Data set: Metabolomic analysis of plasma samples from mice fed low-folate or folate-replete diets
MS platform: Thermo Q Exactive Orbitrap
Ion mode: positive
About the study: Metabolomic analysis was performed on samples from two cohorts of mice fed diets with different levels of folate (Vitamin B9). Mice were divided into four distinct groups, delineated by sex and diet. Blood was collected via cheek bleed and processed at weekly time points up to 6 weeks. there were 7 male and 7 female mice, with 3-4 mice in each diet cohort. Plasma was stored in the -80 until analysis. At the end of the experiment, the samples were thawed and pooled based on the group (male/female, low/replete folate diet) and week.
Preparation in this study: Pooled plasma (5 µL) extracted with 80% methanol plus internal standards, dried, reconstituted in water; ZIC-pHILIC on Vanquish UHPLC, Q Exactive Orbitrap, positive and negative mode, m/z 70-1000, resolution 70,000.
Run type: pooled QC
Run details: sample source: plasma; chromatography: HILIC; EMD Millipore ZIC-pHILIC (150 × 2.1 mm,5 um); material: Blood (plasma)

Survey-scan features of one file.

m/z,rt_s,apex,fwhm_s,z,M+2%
362.023,1061,7.3e4,11,-,-
154.123,1061,5.6e4,22,-,-
268.893,1062,2.0e5,15,-,-
250.892,1062,1.6e5,16,-,-
290.884,1062,1.4e5,12,-,-
226.937,1062,1.3e5,18,-,-
308.886,1062,1.3e5,12,-,-
292.908,1062,1.2e5,14,-,-
186.912,1062,9.4e4,13,-,-
266.915,1062,7.8e4,23,-,-
242.914,1062,6.2e4,7,-,-
405.199,1063,4.0e5,173,-,-
374.857,1063,1.1e5,10,-,-
356.856,1063,9.8e4,7,-,-
464.844,1063,7.0e4,7,-,-
396.848,1064,9.1e4,5,-,-
358.880,1064,8.6e4,6,-,-
414.850,1064,7.4e4,7,-,-
126.055,1064,6.6e4,25,-,-
102.091,1064,5.8e4,22,-,-
420.332,1064,5.7e4,7,-,-
480.821,1065,6.2e4,7,-,-
687.800,1069,1.3e5,28,-,-
79.021,1070,5.8e4,11,-,-
316.188,1071,1.4e5,38,-,-
707.809,1073,1.4e5,28,-,-
186.124,1073,1.3e5,298,-,-
948.765,1073,1.0e5,11,-,-
219.195,1073,9.6e4,122,-,-
234.089,1073,5.9e4,19,-,-
784.733,1074,2.4e5,21,-,-
250.178,1074,1.7e5,37,-,-
864.782,1074,1.5e5,20,-,-
769.809,1074,1.3e5,16,-,-
751.772,1074,1.1e5,12,-,-
990.756,1074,8.4e4,9,-,-
605.792,1075,3.4e5,18,-,-
213.109,1075,3.0e5,22,-,-
731.751,1075,2.3e5,26,-,-
466.856,1075,1.8e5,17,-,-
